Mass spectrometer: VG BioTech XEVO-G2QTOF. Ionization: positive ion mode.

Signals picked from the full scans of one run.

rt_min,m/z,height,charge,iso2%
12.76,184.986,6.4e4,1,43
12.76,139.988,3.9e4,-,-
12.76,140.995,2.5e4,-,-
12.76,112.018,2.0e4,-,-
12.76,141.983,1.7e4,-,-
12.76,143.959,1.3e4,1,40
12.76,142.990,1.0e4,1,-
12.76,90.507,7.7e3,-,-
12.76,111.521,5.0e3,-,-
12.76,112.519,3.6e3,-,-
12.76,91.505,3.2e3,-,-
12.76,125.972,2.8e3,-,-
12.76,143.982,2.4e3,-,-
12.76,131.533,1.7e3,-,-
12.76,101.964,1.5e3,-,-
12.76,954.607,1.4e3,1,24
12.76,182.022,1.1e3,-,-
12.76,365.103,1.0e3,-,-
12.76,127.967,9.7e2,-,-
12.76,111.020,4.5e4,-,-
12.76,99.969,4.4e3,-,-
12.76,188.978,3.6e3,-,-
12.76,113.017,3.3e3,-,-
12.76,98.962,2.5e3,-,-
12.76,116.071,2.0e3,1,-
12.76,130.050,1.7e3,-,-
12.76,190.979,1.3e3,-,-
12.76,234.023,1.2e3,-,-
12.76,975.528,1.2e3,1,-
12.76,165.990,1.1e3,-,-
12.76,293.009,9.7e2,-,-
12.77,196.064,6.3e3,1,5
12.77,234.019,1.5e3,-,-
12.77,613.483,1.5e3,-,-
12.77,659.362,1.5e3,-,-
12.77,756.556,1.5e3,1,38
12.77,343.925,1.4e3,-,-
12.77,497.257,1.3e3,2,-
12.77,445.053,9.7e2,-,-
12.77,302.897,1.9e3,1,49
12.77,335.152,1.8e3,-,-
12.77,223.988,5.7e3,1,4
12.77,182.962,4.0e3,-,-
12.77,178.991,2.5e3,-,-
12.77,354.930,1.2e3,1,13
12.77,313.905,1.0e3,-,-
12.77,137.964,2.0e3,-,-
12.78,291.890,2.0e3,1,75
12.78,250.862,1.0e3,-,-
12.78,158.986,1.2e3,-,-
12.78,195.994,1.6e3,-,-
12.78,156.991,2.4e3,-,-
12.78,181.989,1.0e3,-,-
12.79,115.964,1.4e3,-,-
12.80,167.998,9.7e2,-,-
12.81,178.993,1.2e3,-,-
12.86,182.985,3.6e3,-,-
12.86,141.959,1.9e3,-,-
12.89,253.907,1.3e3,-,-
12.89,354.839,1.1e3,-,-
12.90,213.889,1.3e3,-,-
12.90,165.982,1.0e3,-,-
12.90,258.886,2.5e3,-,-
12.90,254.915,2.8e3,-,-
12.90,241.884,4.4e3,-,-
12.91,282.910,3.8e3,-,-
12.92,242.886,9.6e2,-,-
12.93,110.020,3.6e3,-,-
12.93,184.985,1.0e3,-,-
12.94,89.507,1.2e3,-,-
12.96,154.990,4.3e3,1,-
12.96,158.961,1.2e4,-,-
12.96,199.988,1.4e3,-,-
12.97,169.977,3.6e3,1,-
13.00,182.985,6.9e3,1,-
13.00,97.969,9.6e2,-,-
13.00,130.966,5.4e3,1,-
13.00,171.993,2.8e3,-,-
13.01,111.985,1.1e3,-,-
13.01,128.951,4.0e3,-,-
13.02,186.956,4.9e3,-,-
13.03,159.964,1.2e3,-,-
13.06,96.961,1.1e3,-,-
13.09,113.964,3.1e3,-,-
13.12,159.964,1.1e3,-,-
13.26,258.885,1.0e3,-,-
13.30,141.959,6.4e3,-,-
13.66,159.969,9.5e2,-,-
13.71,163.940,1.0e3,-,-
13.78,186.957,1.5e3,-,-
13.84,118.943,1.0e3,-,-
13.89,135.945,1.4e3,-,-
14.27,163.941,1.0e3,-,-
14.33,182.985,1.1e3,-,-
14.51,186.957,1.0e3,-,-
14.59,186.956,1.1e3,-,-
14.81,186.956,1.0e3,1,-
